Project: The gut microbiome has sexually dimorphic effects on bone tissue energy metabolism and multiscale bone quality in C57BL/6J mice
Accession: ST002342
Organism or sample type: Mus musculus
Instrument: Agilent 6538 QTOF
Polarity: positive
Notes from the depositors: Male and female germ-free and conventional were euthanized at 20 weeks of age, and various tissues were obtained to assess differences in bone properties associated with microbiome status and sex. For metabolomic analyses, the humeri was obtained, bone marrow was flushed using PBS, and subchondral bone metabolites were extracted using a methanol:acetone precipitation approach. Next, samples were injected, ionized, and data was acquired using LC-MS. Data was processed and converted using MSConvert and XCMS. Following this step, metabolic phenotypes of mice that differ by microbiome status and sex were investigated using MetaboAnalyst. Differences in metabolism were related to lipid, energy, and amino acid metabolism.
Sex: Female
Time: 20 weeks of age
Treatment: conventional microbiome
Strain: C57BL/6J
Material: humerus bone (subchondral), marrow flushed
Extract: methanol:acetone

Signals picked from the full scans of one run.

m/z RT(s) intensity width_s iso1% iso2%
285.271 838 2.6e3 20 - -
141.953 839 1.9e3 15 - -
116.069 839 1.2e3 19 - -
231.905 841 2.3e3 50 - -
295.188 841 1.1e3 5 - -
241.877 841 9.2e2 12 - -
305.154 842 1.8e3 37 - -
243.936 842 1.2e3 26 - -
239.234 842 1.2e3 23 - -
276.886 842 9.2e2 10 - -
139.100 843 1.1e3 20 - -
149.021 843 9.2e2 11 - -
120.968 845 2.5e3 8 - -
166.128 845 1.7e3 19 - -
161.977 845 1.6e3 16 - -
220.932 845 1.5e3 29 - -
126.965 845 1.2e3 10 - -
256.902 845 1.1e3 14 - -
138.994 846 1.4e3 11 - -
152.901 846 1.2e3 16 - -
193.928 846 1.2e3 7 - -
269.129 846 1.0e3 15 - -
108.957 847 2.4e3 15 - -
111.940 847 1.8e3 23 - -
106.062 849 1.1e3 16 - -
133.924 850 1.8e3 16 - -
240.953 850 1.3e3 18 - -
295.188 851 1.1e3 15 - -
204.884 851 1.1e3 11 - -
267.113 851 9.7e2 15 - -
126.124 856 2.4e3 34 - -
150.123 857 2.0e3 68 - -
256.902 858 1.5e3 15 - -
137.106 860 3.2e3 63 - -
285.276 860 2.0e3 31 - -
148.906 860 1.7e3 25 - -
175.915 860 1.2e3 16 - -
158.972 862 1.7e3 53 - -
243.936 862 1.2e3 19 - -
204.884 862 1.1e3 10 - -
104.104 865 2.0e3 49 - -
305.154 865 1.9e3 18 - -
126.961 865 1.8e3 19 - -
132.099 865 1.4e3 61 - -
140.915 865 1.1e3 8 - -
215.119 866 1.6e3 11 - -
100.953 868 5.2e3 124 - -
262.918 869 1.6e3 64 - -
174.874 869 1.2e3 25 - -
108.077 872 2.4e3 69 - -
226.901 872 1.9e3 41 - -
100.928 872 1.6e3 22 - -
193.923 872 1.3e3 12 - -
114.088 872 1.1e3 15 - -
136.996 873 1.9e3 68 - -
215.124 873 1.5e3 15 - -
161.977 873 1.4e3 12 - -
109.099 873 1.1e3 12 - -
158.976 875 1.3e3 15 - -
126.997 875 1.2e3 40 - -
305.148 876 1.5e3 12 - -
128.948 876 1.3e3 30 - -
114.951 877 1.8e3 18 - -
111.940 877 1.4e3 18 - -
1521.953 877 1.1e3 120 - -
204.884 877 1.0e3 30 - -
132.063 879 1.8e3 57 - -
289.119 879 1.3e3 11 - -
288.918 880 1.6e3 59 - -
134.891 880 1.5e3 27 - -
160.176 880 1.1e3 11 - -
220.880 880 9.6e2 14 - -
259.108 880 8.5e2 8 - -
174.148 881 2.4e3 11 - -
120.968 883 3.1e3 53 - -
250.174 883 9.4e2 23 - -
231.905 885 1.9e3 16 - -
230.884 885 1.7e3 84 - -
102.944 885 1.1e3 11 - -
162.123 885 9.9e2 22 - -
123.007 885 8.3e2 20 - -
138.994 887 1.8e3 37 - -
139.002 887 1.4e3 31 - -
124.152 888 1.5e3 75 - -
215.083 888 1.2e3 14 - -
102.088 890 1.2e3 11 - -
110.056 890 1.1e3 7 - -
305.154 891 1.8e3 35 - -
110.945 891 1.5e3 12 - -
240.953 891 1.4e3 25 - -
218.915 891 1.4e3 16 - -
116.928 891 1.3e3 15 - -
138.097 892 7.8e3 8 - -
116.973 892 1.1e3 20 - -
126.957 894 1.7e3 22 - -
215.119 894 1.7e3 57 - -
245.095 894 1.7e3 135 - -
114.914 894 1.6e3 8 - -
100.074 894 1.4e3 16 - -
319.219 894 1.1e3 25 - -
